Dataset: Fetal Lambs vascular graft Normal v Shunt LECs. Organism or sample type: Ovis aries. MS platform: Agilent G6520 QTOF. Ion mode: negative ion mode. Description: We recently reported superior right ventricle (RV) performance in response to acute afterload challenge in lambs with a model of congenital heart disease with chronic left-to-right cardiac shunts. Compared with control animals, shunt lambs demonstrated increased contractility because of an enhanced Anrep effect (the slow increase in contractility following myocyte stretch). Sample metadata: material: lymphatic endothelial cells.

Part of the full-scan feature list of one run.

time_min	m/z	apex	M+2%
5.22	706.013	7.7e3	-
5.22	538.890	5.9e3	-
5.22	880.030	5.9e3	-
5.25	124.007	8.2e3	-
5.25	705.991	7.8e3	-
5.25	880.023	6.3e3	-
5.27	980.018	4.2e5	-
5.29	256.933	8.6e3	-
5.29	234.886	6.1e3	-
5.30	240.049	1.6e4	-
5.30	314.892	1.4e4	-
5.30	396.895	8.5e3	-
5.30	538.852	5.7e3	-
5.32	316.889	1.4e4	-
5.32	179.055	9.0e3	-
5.32	806.987	5.9e3	-
5.34	398.892	9.2e3	-
5.34	210.038	8.3e3	-
5.35	232.889	6.6e3	-
5.35	514.808	6.1e3	-
5.35	240.969	5.8e3	-
5.39	805.985	3.2e4	-
5.39	221.022	1.0e4	-
5.39	374.848	6.6e3	-
5.40	290.848	1.2e4	-
5.42	294.842	7.5e3	-
5.44	982.022	1.4e4	-
5.47	235.007	6.7e3	-
5.52	292.845	1.6e4	-
5.52	215.033	1.2e4	-
5.55	208.845	9.1e3	-
5.57	218.103	8.6e3	-
5.59	94.925	2.8e4	-
5.60	185.993	3.4e4	34
5.60	982.995	1.4e4	-
5.60	152.883	1.3e4	-
5.60	326.759	9.8e3	-
5.60	328.756	7.7e3	-
5.60	129.039	6.8e3	-
5.60	446.670	5.9e3	-
5.65	980.891	8.1e4	-
5.65	235.001	6.0e3	-
5.67	215.028	1.1e4	-
5.75	705.911	7.4e3	-
5.77	879.910	5.9e3	-
5.80	805.888	3.2e4	-
5.80	981.891	1.5e4	-
5.85	92.937	4.6e4	-
5.87	94.933	2.9e4	-
5.87	208.842	1.1e4	-
5.92	240.962	6.8e3	-
5.95	128.041	1.3e5	-
5.97	734.383	8.2e3	-
5.99	324.743	9.9e3	-
6.00	854.273	7.5e3	-
6.02	154.882	7.5e3	-
6.05	680.426	8.9e3	-
6.05	212.837	7.5e3	-
6.07	796.323	2.0e4	-
6.07	272.783	1.7e4	-
6.07	736.378	1.0e4	-
6.07	738.375	8.5e3	-
6.07	377.059	8.4e3	-
6.07	852.278	7.5e3	-
6.07	1088.063	5.8e3	-
6.09	150.890	2.0e4	-
6.09	792.330	1.7e4	-
6.09	556.542	6.6e3	-
6.09	1026.123	6.0e3	-
6.10	326.740	1.9e4	-
6.10	620.480	1.4e4	57
6.10	564.528	1.4e4	-
6.10	676.433	1.1e4	-
6.10	281.236	9.2e3	-
6.10	1028.117	7.9e3	-
6.12	119.042	2.4e4	-
6.12	618.484	1.4e4	-
6.12	506.578	9.4e3	-
6.12	384.689	9.0e3	-
6.12	790.336	7.4e3	-
6.12	914.218	5.8e3	-
6.14	386.686	9.0e3	-
6.15	794.327	2.3e4	-
6.15	210.838	1.4e4	-
6.15	968.174	7.9e3	-
6.15	498.593	7.7e3	-
6.15	330.733	7.1e3	-
6.15	972.166	6.6e3	-
6.15	1144.019	6.0e3	-
6.17	966.873	3.3e4	4
6.17	145.066	3.1e4	-
6.17	152.886	2.0e4	-
6.17	558.537	1.9e4	-
6.17	328.736	1.6e4	-
6.17	957.845	1.4e4	-
6.17	678.430	1.2e4	-
6.17	912.221	7.2e3	-
6.17	995.880	6.3e3	-
6.17	1086.070	5.8e3	-
6.17	853.276	5.7e3	-
